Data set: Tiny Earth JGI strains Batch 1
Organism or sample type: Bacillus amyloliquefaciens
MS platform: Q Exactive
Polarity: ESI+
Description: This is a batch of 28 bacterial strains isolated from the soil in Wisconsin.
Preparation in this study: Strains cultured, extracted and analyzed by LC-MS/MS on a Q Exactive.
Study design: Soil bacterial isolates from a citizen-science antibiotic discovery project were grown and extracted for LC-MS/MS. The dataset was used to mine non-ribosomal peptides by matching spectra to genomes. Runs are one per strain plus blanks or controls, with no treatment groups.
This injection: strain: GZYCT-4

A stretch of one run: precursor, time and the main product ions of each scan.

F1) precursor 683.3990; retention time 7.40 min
m=70.066 h=100;
m=86.097 h=14;
m=103.088 h=5;
m=106.057 h=5;
m=115.047 h=6;
m=121.991 h=6;
m=165.166 h=7;
m=182.229 h=6;
m=198.150 h=36;
m=226.144 h=76;
m=263.151 h=6;
m=323.197 h=11;
m=326.186 h=6;
m=436.283 h=7;
m=512.382 h=6

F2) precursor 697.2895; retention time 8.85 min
m=64.066 h=5;
m=64.934 h=6;
m=70.066 h=43;
m=86.097 h=10;
m=114.940 h=6;
m=241.242 h=8;
m=283.139 h=7;
m=363.095 h=7;
m=364.094 h=6;
m=366.737 h=6;
m=378.997 h=6;
m=451.167 h=34;
m=468.190 h=9;
m=469.177 h=37;
m=470.793 h=7;
m=496.725 h=8;
m=534.204 h=43;
m=552.216 h=21;
m=571.502 h=7;
m=580.209 h=42;
m=679.277 h=14;
m=682.418 h=7;
m=697.288 h=100

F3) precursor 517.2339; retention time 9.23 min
m=56.050 h=8;
m=70.066 h=98;
m=86.097 h=12;
m=104.053 h=38;
m=229.155 h=100;
m=360.196 h=6

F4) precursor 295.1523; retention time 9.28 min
m=70.066 h=11;
m=86.097 h=4;
m=111.006 h=100;
m=116.071 h=5;
m=189.126 h=22;
m=215.141 h=33;
m=225.043 h=4;
m=277.141 h=15;
m=295.152 h=64

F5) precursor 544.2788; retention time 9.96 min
m=70.066 h=100;
m=72.082 h=5;
m=86.097 h=11;
m=183.077 h=6;
m=183.150 h=30;
m=266.114 h=24;
m=351.204 h=38;
m=379.199 h=5

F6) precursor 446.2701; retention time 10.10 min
m=70.066 h=100;
m=86.097 h=16;
m=226.119 h=10;
m=229.155 h=32;
m=326.208 h=23;
m=327.212 h=4;
m=340.163 h=9

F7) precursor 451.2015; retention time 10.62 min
m=56.966 h=4;
m=70.066 h=12;
m=84.082 h=5;
m=86.097 h=5;
m=98.097 h=5;
m=98.976 h=7;
m=167.155 h=20;
m=179.038 h=9;
m=181.018 h=4;
m=195.150 h=12;
m=197.049 h=7;
m=207.070 h=53;
m=223.145 h=11;
m=225.080 h=100;
m=239.060 h=5;
m=241.156 h=4;
m=243.091 h=9;
m=251.097 h=6;
m=267.091 h=18;
m=285.102 h=5;
m=303.127 h=17;
m=329.143 h=10;
m=389.164 h=20;
m=407.174 h=7

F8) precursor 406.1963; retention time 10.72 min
m=70.066 h=20;
m=86.097 h=4;
m=120.082 h=5;
m=130.065 h=3;
m=135.139 h=3;
m=293.147 h=4;
m=307.127 h=69;
m=344.796 h=3;
m=406.196 h=100

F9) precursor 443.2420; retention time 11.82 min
m=66.048 h=1;
m=70.066 h=6;
m=79.931 h=1;
m=107.086 h=1;
m=134.013 h=1;
m=137.982 h=1;
m=149.058 h=2;
m=213.089 h=2;
m=217.121 h=2;
m=219.100 h=1;
m=235.132 h=9;
m=245.116 h=3;
m=259.095 h=24;
m=300.150 h=2;
m=332.197 h=1;
m=382.461 h=1;
m=387.152 h=7;
m=393.678 h=1;
m=403.893 h=1;
m=407.223 h=2;
m=425.231 h=18;
m=432.994 h=2;
m=441.449 h=1;
m=443.242 h=100

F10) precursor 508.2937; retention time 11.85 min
m=70.066 h=13;
m=252.150 h=100;
m=365.234 h=29;
m=393.229 h=13;
m=411.240 h=14;
m=508.293 h=51

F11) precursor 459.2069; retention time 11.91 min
m=56.966 h=14;
m=70.066 h=14;
m=179.002 h=7;
m=181.018 h=9;
m=187.028 h=10;
m=197.013 h=36;
m=207.070 h=49;
m=215.023 h=6;
m=225.080 h=100;
m=233.085 h=17;
m=243.091 h=7;
m=247.065 h=23;
m=251.096 h=15;
m=275.060 h=32;
m=293.070 h=9;
m=303.128 h=16;
m=319.122 h=17;
m=329.143 h=9;
m=397.169 h=9;
m=459.206 h=22

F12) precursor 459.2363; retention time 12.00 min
m=56.966 h=13;
m=70.066 h=7;
m=169.018 h=7;
m=179.003 h=9;
m=181.018 h=11;
m=187.029 h=6;
m=197.013 h=30;
m=199.029 h=5;
m=207.070 h=48;
m=215.023 h=7;
m=225.080 h=100;
m=233.086 h=14;
m=243.091 h=11;
m=247.065 h=26;
m=251.096 h=19;
m=265.076 h=13;
m=275.060 h=29;
m=293.071 h=8;
m=293.100 h=7;
m=303.128 h=20;
m=319.123 h=19;
m=329.143 h=5;
m=337.133 h=5;
m=363.148 h=7;
m=397.169 h=17;
m=441.197 h=5;
m=459.237 h=77
